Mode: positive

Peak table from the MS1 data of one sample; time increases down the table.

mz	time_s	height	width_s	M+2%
261.231	690	2.6e1	5	-
527.233	690	1.0e1	5	-
532.342	690	2.3e1	8	-
497.323	691	2.0e1	4	-
337.285	691	2.8e1	4	-
130.967	691	2.5e1	9	-
354.268	692	2.1e1	4	-
571.236	692	1.1e1	2	-
165.988	692	1.1e1	6	-
158.008	692	9.5e0	4	-
114.963	692	7.1e0	4	-
538.293	693	1.3e1	4	-
112.964	693	9.4e0	4	-
140.996	695	2.1e1	8	-
558.176	695	8.1e0	5	-
333.247	695	2.7e1	7	-
111.973	695	8.8e0	4	-
241.889	696	2.6e1	6	-
113.016	696	1.8e1	19	-
101.504	696	4.1e0	4	-
100.011	696	1.3e1	8	-
469.243	697	3.3e1	14	-
112.520	697	2.4e1	6	-
101.071	698	1.3e1	5	-
145.957	698	1.2e1	4	-
597.307	698	1.6e1	6	-
138.981	698	1.1e1	5	-
130.971	699	2.5e1	2	-
158.001	699	1.4e1	6	-
182.962	699	1.5e1	5	-
130.007	699	4.1e0	3	-
128.955	700	3.0e1	13	-
112.967	701	9.6e0	7	-
115.965	701	2.0e1	9	-
140.995	701	2.0e1	7	-
185.995	701	6.1e0	4	-
241.892	702	2.0e1	4	-
130.968	703	2.8e1	11	-
515.328	703	7.1e0	5	-
336.257	703	7.1e0	2	-
182.190	703	6.1e0	2	-
130.010	703	9.1e0	3	-
489.260	704	2.5e1	5	-
537.305	704	1.9e1	9	-
496.341	704	2.1e1	7	-
497.332	704	1.4e1	4	-
597.298	704	1.2e1	4	-
101.011	704	8.1e0	6	-
184.987	705	4.0e1	16	-
155.983	705	5.1e0	6	-
140.998	706	2.4e1	3	-
407.184	706	4.1e0	5	-
139.988	707	3.9e1	14	-
114.975	707	6.4e0	6	-
102.093	708	3.0e0	4	-
154.988	708	2.7e1	5	-
113.016	708	2.0e1	13	-
101.075	708	7.1e0	4	-
270.889	708	4.1e0	6	-
128.955	709	2.6e1	12	-
335.265	709	2.5e1	6	-
143.961	710	3.1e1	28	-
101.509	710	8.1e0	3	-
100.961	710	5.1e0	4	-
195.998	710	4.1e0	3	-
465.237	710	4.1e0	2	-
159.972	711	1.2e1	4	-
243.889	711	1.1e1	4	-
114.016	711	7.1e0	5	-
103.963	711	3.0e0	5	-
113.019	712	1.4e1	5	-
101.069	712	1.2e1	5	-
102.028	712	7.1e0	3	-
145.955	712	1.5e1	4	-
522.284	713	2.8e1	7	-
112.517	713	2.1e1	7	-
423.342	713	1.5e1	3	-
158.003	713	1.3e1	7	-
223.992	713	1.7e1	6	-
616.461	713	5.1e0	7	-
528.413	714	2.8e1	5	-
100.013	714	1.6e1	8	-
467.364	714	1.3e1	4	-
102.132	714	9.7e0	9	-
292.270	714	4.1e0	4	-
143.963	715	3.6e1	6	-
125.969	715	9.7e0	4	-
110.521	715	8.1e0	5	-
186.959	715	3.9e1	5	-
184.986	715	3.7e1	3	-
182.973	715	2.8e1	3	-
112.962	715	8.3e0	3	-
433.235	715	8.1e0	4	-
598.299	715	2.0e0	4	-
454.380	716	2.5e1	7	-
130.968	716	2.2e1	13	-
142.989	716	1.3e1	8	-
108.963	716	4.1e0	6	-
261.885	716	3.0e0	5	-
379.306	717	3.6e1	5	-
241.888	717	3.0e1	11	-
579.300	717	2.2e1	4	-
101.511	717	8.1e0	4	-
109.520	717	3.0e0	7	-
115.970	718	2.5e1	4	-
137.968	718	1.0e1	3	-
101.506	718	6.1e0	4	-
423.339	718	1.7e1	6	-
101.072	718	8.8e0	3	-
381.335	718	8.1e0	6	-
102.512	718	4.1e0	5	-
143.965	719	3.3e1	6	-
467.361	719	9.9e0	5	-
146.980	719	7.1e0	5	-
140.998	719	2.3e1	5	-
112.521	719	2.1e1	4	-
489.260	719	1.1e1	3	-
114.019	719	5.1e0	4	-
110.528	719	5.1e0	3	-
223.989	720	1.9e1	5	-
313.243	720	1.7e1	5	-
498.403	720	1.4e1	9	-
138.977	721	8.1e0	5	-
115.966	721	2.3e1	7	-
465.260	721	3.0e0	4	-
371.286	722	1.8e1	6	-
153.975	722	8.1e0	3	-
292.267	722	5.1e0	3	-
113.526	722	4.1e0	5	-
382.342	723	3.0e0	4	-
128.954	723	2.8e1	4	-
159.974	723	1.1e1	5	-
109.514	723	3.0e0	5	-
112.516	724	1.9e1	6	-
597.309	724	1.1e1	3	-
284.919	724	8.1e0	4	-
101.010	724	5.1e0	2	-
415.297	725	2.4e1	5	-
111.521	725	3.8e1	68	-
113.519	725	4.1e0	5	-
143.962	726	3.7e1	14	-
327.252	726	1.3e1	5	-
379.308	727	3.1e1	3	-
522.360	728	3.3e1	10	-
115.966	728	2.8e1	5	-
380.340	728	2.6e1	7	-
101.065	728	7.1e0	4	-
357.262	728	2.8e1	7	-
445.321	728	2.2e1	6	-
153.959	728	1.1e1	3	-
533.375	728	5.1e0	5	-
305.263	728	5.1e0	4	-
102.503	728	4.1e0	5	-
117.960	729	1.3e1	3	-
350.326	729	9.1e0	3	-
306.890	729	5.1e0	3	-
352.309	730	7.1e0	5	-
484.389	730	1.8e1	5	-
241.889	731	2.8e1	7	-
178.986	731	6.6e0	5	-
256.909	731	6.1e0	5	-
438.364	731	5.1e0	4	-
128.951	731	2.6e1	10	-
165.988	731	1.6e1	3	-
425.363	731	6.1e0	3	-
639.129	731	3.0e0	3	-
357.275	732	3.2e1	7	-
410.355	732	2.4e1	10	-
130.968	732	1.9e1	8	-
138.984	732	1.0e1	5	-
112.965	732	1.3e1	4	-
397.346	732	5.1e0	5	-
445.313	733	2.5e1	6	-
114.966	733	8.1e0	7	-
101.966	733	3.0e0	2	-
143.962	733	3.4e1	6	-
115.969	733	2.4e1	5	-
149.963	733	5.1e0	9	-
145.958	734	1.5e1	4	-
393.341	734	8.1e0	3	-
423.325	734	8.1e0	3	-
112.521	734	1.9e1	4	-
101.009	734	7.1e0	5	-
223.990	735	1.7e1	3	-
101.510	735	9.1e0	4	-
167.988	735	5.1e0	5	-
576.393	735	3.0e0	4	-
124.963	736	7.2e0	5	-
459.319	736	7.1e0	2	-
100.011	737	1.7e1	3	-
114.972	737	8.1e0	7	-
112.093	738	7.1e0	3	-
102.128	738	5.1e0	8	-
101.965	738	3.0e0	7	-
112.518	738	2.1e1	23	-
349.297	738	1.0e1	3	-
179.985	738	4.1e0	3	-
125.969	739	1.4e1	4	-
110.522	739	8.8e0	6	-
108.962	739	7.1e0	10	-
131.976	739	3.0e0	4	-
128.953	739	1.9e1	7	-
415.312	739	1.2e1	7	-
169.976	739	9.1e0	3	-
112.134	739	3.0e0	5	-
497.348	740	3.6e1	5	-
142.990	740	1.7e1	8	-
140.996	741	3.0e1	13	-
144.982	741	1.8e1	5	-
195.998	741	9.1e0	4	-
282.905	741	7.1e0	4	-
124.951	741	5.1e0	3	-
166.984	741	4.8e0	6	-
241.888	741	2.3e1	6	-
223.991	741	2.1e1	5	-
112.963	742	1.2e1	4	-
101.014	742	9.1e0	3	-
108.024	742	3.0e0	8	-
156.972	742	8.1e0	4	-
138.982	743	7.1e0	7	-
231.950	743	4.1e0	6	-
100.010	743	1.4e1	4	-
350.330	743	6.1e0	3	-
109.970	743	4.1e0	6	-
102.085	743	4.1e0	4	-
114.013	744	7.4e0	4	-
100.967	744	4.1e0	4	-
165.989	744	2.1e1	4	-
140.962	744	1.5e1	6	-
139.016	744	3.0e0	5	-
108.024	745	3.0e0	8	-
239.894	745	2.0e0	3	-
154.981	745	2.5e1	5	-
130.971	745	1.8e1	9	-
112.957	745	8.1e0	4	-
111.523	746	3.8e1	5	-
526.441	746	4.1e0	2	-
182.971	746	3.6e1	6	-
140.998	746	3.1e1	6	-
110.515	746	4.1e0	5	-
125.972	747	8.3e0	3	-
185.994	747	4.1e0	4	-
513.414	747	8.1e0	6	-
113.516	748	4.1e0	4	-
165.991	748	2.2e1	8	-
301.141	748	1.3e1	4	-
161.973	748	7.4e0	4	-
100.957	748	5.1e0	2	-
102.106	748	2.0e0	6	-
101.010	749	8.1e0	9	-
147.953	749	5.1e0	4	-
109.519	749	2.0e0	4	-
243.888	750	1.6e1	3	-
154.999	750	9.3e0	6	-
116.978	750	6.1e0	3	-
130.964	750	1.3e1	5	-
101.069	750	9.2e0	5	-
101.508	750	9.1e0	6	-
102.129	751	5.5e0	7	-
110.979	751	5.1e0	7	-
314.913	751	5.1e0	8	-
108.520	751	3.0e0	3	-
128.956	752	1.9e1	9	-
140.957	752	1.6e1	4	-
113.113	752	3.0e0	4	-
253.912	752	3.0e0	2	-
149.028	752	2.1e1	7	-
159.975	752	9.1e0	4	-
143.966	753	3.9e1	4	-
147.962	753	3.0e0	4	-
100.011	753	1.9e1	3	-
301.147	753	9.1e0	5	-
112.616	753	3.0e0	4	-
116.968	753	2.0e0	4	-
113.371	753	2.0e0	3	-
112.969	754	8.7e0	3	-
205.093	754	4.1e0	6	-
149.950	754	5.1e0	5	-
115.968	755	2.8e1	7	-
101.073	755	1.4e1	23	-
131.532	755	2.0e0	5	-
113.016	755	2.5e1	11	-
126.974	755	9.0e0	3	-
256.921	757	6.9e0	4	-
110.918	757	2.0e0	8	-
241.887	757	1.9e1	5	-
117.960	757	1.3e1	8	-
145.955	757	1.3e1	4	-
102.133	757	6.6e0	6	-
158.002	758	1.3e1	7	-
424.372	758	9.5e0	3	-
389.806	758	4.1e0	4	-
512.422	758	2.2e1	4	-
468.396	758	1.2e1	12	-
195.995	758	8.1e0	4	-
430.340	758	6.1e0	3	-
109.518	758	3.0e0	3	-
130.012	759	7.1e0	4	-
102.506	759	5.1e0	5	-
518.398	759	5.1e0	3	-
115.967	759	2.7e1	5	-
429.324	760	2.1e1	5	-
101.509	760	1.1e1	6	-
273.173	760	5.1e0	4	-
245.874	760	1.1e1	4	-
101.012	760	9.1e0	5	-
102.036	760	4.8e0	5	-
110.918	761	2.0e0	8	-
274.874	761	6.1e0	4	-
492.297	761	5.1e0	4	-
128.952	762	2.1e1	4	-
243.889	762	1.9e1	10	-
159.969	762	1.2e1	3	-
517.365	762	9.1e0	4	-
424.352	762	7.1e0	4	-
140.998	762	3.1e1	22	-
154.973	762	2.5e1	4	-
103.965	762	4.1e0	4	-
152.977	762	3.0e0	4	-
113.016	763	2.1e1	5	-
109.023	763	5.1e0	8	-
223.992	763	2.3e1	6	-
117.959	763	1.2e1	8	-
301.907	763	4.1e0	4	-
114.014	764	9.1e0	10	-
188.984	764	8.1e0	4	-
119.959	764	3.0e0	4	-
140.957	764	2.3e1	7	-
151.984	764	4.1e0	5	-
276.068	764	3.0e0	3	-
137.968	765	1.4e1	9	-
126.971	765	9.1e0	3	-
112.120	765	3.0e0	3	-
410.349	765	2.0e0	3	-
113.019	765	2.7e1	9	-
158.005	765	1.1e1	5	-
142.995	766	1.4e1	3	-
424.358	766	1.2e1	6	-
282.917	766	1.1e1	6	-
102.013	766	6.1e0	4	-
248.882	766	3.0e0	6	-
130.969	767	1.4e1	6	-
101.509	767	1.4e1	4	-
163.998	767	9.1e0	7	-
112.755	767	3.0e0	3	-
112.732	767	2.0e0	5	-
315.849	767	2.0e0	4	-
182.965	768	3.1e1	6	-
112.519	768	2.4e1	10	-
165.985	768	2.2e1	7	-
111.981	768	1.2e1	5	-
451.375	768	7.1e0	4	-
101.971	768	3.5e0	4	-
337.281	769	3.7e1	7	-
335.252	769	7.5e0	6	-
245.883	769	1.1e1	4	-
102.511	769	7.1e0	5	-
169.981	769	6.1e0	5	-
150.030	769	3.0e0	5	-
144.979	770	1.1e1	6	-
156.998	770	9.1e0	3	-
153.981	770	5.5e0	5	-
260.901	770	5.1e0	6	-
483.416	770	3.0e0	5	-
112.805	770	3.0e0	6	-
439.376	770	3.0e0	3	-
243.886	770	3.2e1	7	-
113.018	770	2.0e1	3	-
130.008	770	5.1e0	5	-
161.989	770	3.0e0	5	-
100.011	771	1.8e1	9	-
145.954	771	1.7e1	5	-
284.911	772	1.2e1	4	-
183.967	772	1.0e1	4	-
394.348	772	9.1e0	3	-
110.019	772	3.7e1	27	-
149.987	772	4.1e0	4	-
113.015	773	2.4e1	4	-
145.958	773	2.3e1	6	-
112.969	773	1.4e1	4	-
144.952	773	5.1e0	4	-
112.192	773	3.0e0	4	-
111.454	773	2.4e0	7	-
247.876	774	6.1e0	5	-
114.977	775	5.1e0	6	-
101.011	775	1.3e1	4	-
157.002	775	1.3e1	4	-
509.280	776	1.0e1	4	-
178.998	776	7.7e0	4	-
103.956	776	4.1e0	5	-
165.991	776	2.2e1	5	-
142.990	776	1.6e1	7	-
154.976	777	3.3e1	4	-
115.966	777	3.0e1	4	-
378.253	777	2.0e0	4	-
158.002	777	9.6e0	9	-
114.077	777	3.0e0	4	-
128.953	778	2.1e1	11	-
100.953	778	5.1e0	5	-
451.384	778	4.1e0	5	-
